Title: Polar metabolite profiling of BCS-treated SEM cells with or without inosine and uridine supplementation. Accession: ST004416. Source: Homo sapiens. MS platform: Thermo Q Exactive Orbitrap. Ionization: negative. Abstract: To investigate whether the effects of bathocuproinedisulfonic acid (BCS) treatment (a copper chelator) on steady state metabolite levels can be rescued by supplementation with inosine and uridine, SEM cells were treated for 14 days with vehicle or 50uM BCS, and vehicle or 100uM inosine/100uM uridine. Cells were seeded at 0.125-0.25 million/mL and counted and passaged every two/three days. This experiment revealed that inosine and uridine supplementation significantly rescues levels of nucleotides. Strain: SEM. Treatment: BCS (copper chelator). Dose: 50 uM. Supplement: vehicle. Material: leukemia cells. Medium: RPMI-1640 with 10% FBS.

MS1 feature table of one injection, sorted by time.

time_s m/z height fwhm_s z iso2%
655 393.048 3.0e5 28 - -
655 497.059 1.5e5 12 - -
655 119.036 6.5e4 9 - -
655 461.016 6.4e4 15 - -
655 269.014 4.4e4 7 - -
655 155.019 4.3e4 7 - -
656 175.036 3.7e5 8 - -
656 202.037 8.2e4 49 - -
656 142.016 8.0e4 7 - -
656 737.999 7.5e4 6 - -
656 349.041 7.3e4 26 - -
656 238.008 6.7e4 12 - -
656 527.069 6.1e4 11 - -
656 352.057 5.7e4 7 - -
656 134.019 5.6e4 11 - -
657 443.013 9.6e4 11 - -
657 129.040 9.2e4 71 - -
657 165.034 8.1e4 8 - -
657 201.052 7.5e4 12 - -
657 484.062 6.4e4 9 - -
659 112.989 5.2e5 39 - -
659 441.050 1.4e5 13 - -
659 262.025 1.1e5 13 - -
659 283.067 1.1e5 15 - -
659 318.979 8.3e4 11 - -
659 368.966 5.2e4 21 - -
660 233.011 1.2e6 13 1 -
660 161.027 5.4e5 14 - -
660 263.021 3.4e5 18 - -
660 232.015 3.2e5 14 - -
660 235.027 2.2e5 19 - -
660 247.007 2.2e5 14 - -
660 160.031 1.6e5 12 - -
660 418.959 1.3e5 13 - -
660 505.083 1.2e5 27 - -
660 135.074 1.2e5 13 - -
660 340.982 1.2e5 15 - -
660 318.992 8.8e4 20 - -
660 234.030 5.3e4 9 - -
660 247.046 5.0e4 11 - -
661 306.015 1.3e6 17 - -
661 96.960 1.1e6 17 - -
661 365.017 3.5e5 12 - -
661 322.971 3.4e5 17 - -
661 323.006 2.5e5 12 - -
661 260.009 1.4e5 13 - -
661 617.955 1.3e5 15 - -
661 132.000 1.0e5 13 - -
661 377.016 8.6e4 31 - -
661 171.031 6.2e4 49 - -
662 261.006 5.6e5 18 - -
662 338.966 3.2e5 15 - -
662 400.984 1.7e5 14 - -
662 416.943 1.7e5 12 - -
662 321.008 1.4e5 17 - -
662 200.954 9.4e4 12 - -
662 277.018 8.6e4 15 - -
662 289.949 8.6e4 24 - -
662 322.010 7.6e4 12 - -
662 437.038 7.3e4 7 - -
662 340.973 6.5e4 13 - -
662 244.015 6.3e4 9 - -
662 230.996 5.3e4 7 - -
662 314.005 4.7e4 20 - -
663 265.020 5.9e5 28 - -
663 204.980 3.1e5 11 - -
663 588.075 2.7e5 13 - -
663 245.011 2.5e5 14 - -
663 312.008 2.4e5 50 - -
663 291.016 2.3e5 13 - -
663 376.894 2.2e5 12 - -
663 336.057 2.0e5 36 - -
663 166.976 1.9e5 13 - -
663 175.018 1.5e5 15 - -
663 186.966 1.2e5 20 - -
663 149.956 1.2e5 13 - -
663 202.942 1.1e5 13 - -
663 263.004 1.0e5 25 - -
663 320.991 9.7e4 11 - -
663 400.949 8.4e4 21 - -
663 300.921 8.3e4 7 - -
663 114.986 8.2e4 11 - -
663 309.992 6.9e4 18 - -
663 150.953 6.6e4 9 - -
663 432.985 6.6e4 8 - -
663 162.021 6.1e4 5 - -
663 461.093 4.9e4 15 - -
665 128.969 3.2e5 13 - -
665 617.154 3.1e5 11 1 -
665 200.966 3.0e5 17 - -
665 245.030 2.9e5 20 - -
665 209.977 2.3e5 13 - -
665 154.948 1.6e5 18 - -
665 203.984 9.9e4 7 - -
665 308.073 9.4e4 9 - -
665 611.147 7.7e4 12 - -
665 293.534 5.8e4 8 - -
665 173.046 5.8e4 11 - -
665 306.027 5.4e4 14 - -
665 365.073 4.8e4 6 - -
665 176.033 4.7e4 13 - -
666 289.001 1.2e6 19 1 -
666 301.020 7.5e5 14 1 -
666 110.971 4.8e5 18 - -
666 201.041 4.1e5 18 - -
666 132.996 3.9e5 13 - -
666 221.939 3.2e5 13 - -
666 391.051 2.4e5 33 1 -
666 299.917 2.2e5 12 - -
666 300.914 1.7e5 12 - -
666 282.957 1.2e5 12 - -
666 366.927 1.0e5 17 - -
666 329.052 5.4e4 11 - -
667 273.006 1.4e6 18 1 -
667 210.973 8.9e5 18 - -
667 88.991 4.3e5 9 - -
667 270.939 3.1e5 19 - -
667 272.009 2.8e5 20 - -
667 215.057 2.7e5 21 - -
667 288.004 2.7e5 15 1 38
667 452.082 2.0e5 13 - -
667 175.036 2.0e5 12 - -
667 510.956 1.6e5 17 - -
667 290.948 1.5e5 12 - -
667 201.022 1.3e5 18 - -
667 226.933 1.3e5 12 - -
667 88.992 1.1e5 21 - -
667 425.093 1.0e5 28 - -
667 251.077 1.0e5 17 - -
667 88.965 1.0e5 18 - -
667 384.989 8.4e4 20 - -
668 281.015 3.1e5 31 - -
668 155.036 1.5e5 20 - -
668 225.538 9.5e4 11 - -
668 312.943 7.9e4 13 - -
668 88.993 7.6e4 9 - -
668 348.917 5.7e4 9 - -
668 340.204 5.5e4 37 - -
668 194.942 5.1e4 13 - -
669 288.950 6.7e5 17 - -
669 203.021 4.4e5 13 - -
669 269.943 8.0e4 20 - -
669 328.980 7.9e4 28 - -
670 287.953 1.8e5 14 - -
670 248.974 1.3e5 30 - -
670 246.062 8.9e4 12 - -
670 383.047 7.3e4 24 - -
670 521.020 7.0e4 8 - -
670 82.030 6.0e4 38 - -
670 88.995 5.2e4 17 - -
672 99.009 8.6e5 34 - -
672 171.989 5.5e4 27 - -
672 130.089 4.1e4 17 - -
673 205.000 1.6e6 19 1 -
673 217.016 2.2e5 38 - -
673 261.073 1.3e5 13 - -
673 208.938 1.2e5 20 - -
673 438.057 1.1e5 20 - -
673 227.022 7.8e4 40 - -
673 247.057 7.5e4 13 - -
674 408.047 1.3e6 26 - -
674 439.054 3.3e5 15 1 -
674 391.020 1.6e5 13 - -
674 197.003 6.2e4 42 - -
674 421.042 6.1e4 19 - -
674 156.031 5.1e4 17 - -
674 449.038 5.0e4 24 - -
675 304.982 8.6e5 17 1 -
675 303.036 2.3e5 25 - -
675 394.986 9.0e4 13 - -
675 394.992 8.8e4 13 - -
675 312.172 6.6e4 30 - -
675 113.037 5.2e4 13 - -
675 162.021 4.9e4 24 - -
675 326.964 4.7e4 14 - -
675 229.047 4.5e4 5 - -
676 133.016 9.1e5 64 - -
676 217.036 7.1e5 18 1 -
676 235.010 1.6e5 23 - -
676 98.956 1.6e5 34 - -
676 270.992 8.7e4 37 - -
676 278.999 8.4e4 40 - -
676 440.085 5.9e4 7 - -
676 431.026 5.6e4 14 - -
676 129.093 5.3e4 20 - -
676 441.033 3.8e4 24 - -
678 194.928 4.2e5 14 - -
678 216.910 3.2e5 17 - -
678 118.943 2.6e5 37 - -
678 288.987 1.7e5 31 - -
678 509.059 1.2e5 17 - -
678 302.966 1.2e5 14 - -
678 137.026 9.1e4 82 - -
678 231.051 8.0e4 27 - -
678 129.023 4.0e4 17 - -
679 492.932 7.2e5 29 1 14
679 293.051 6.0e5 21 - -
679 138.972 3.1e5 13 - -
679 390.982 2.4e5 44 - -
679 389.985 6.6e4 30 - -
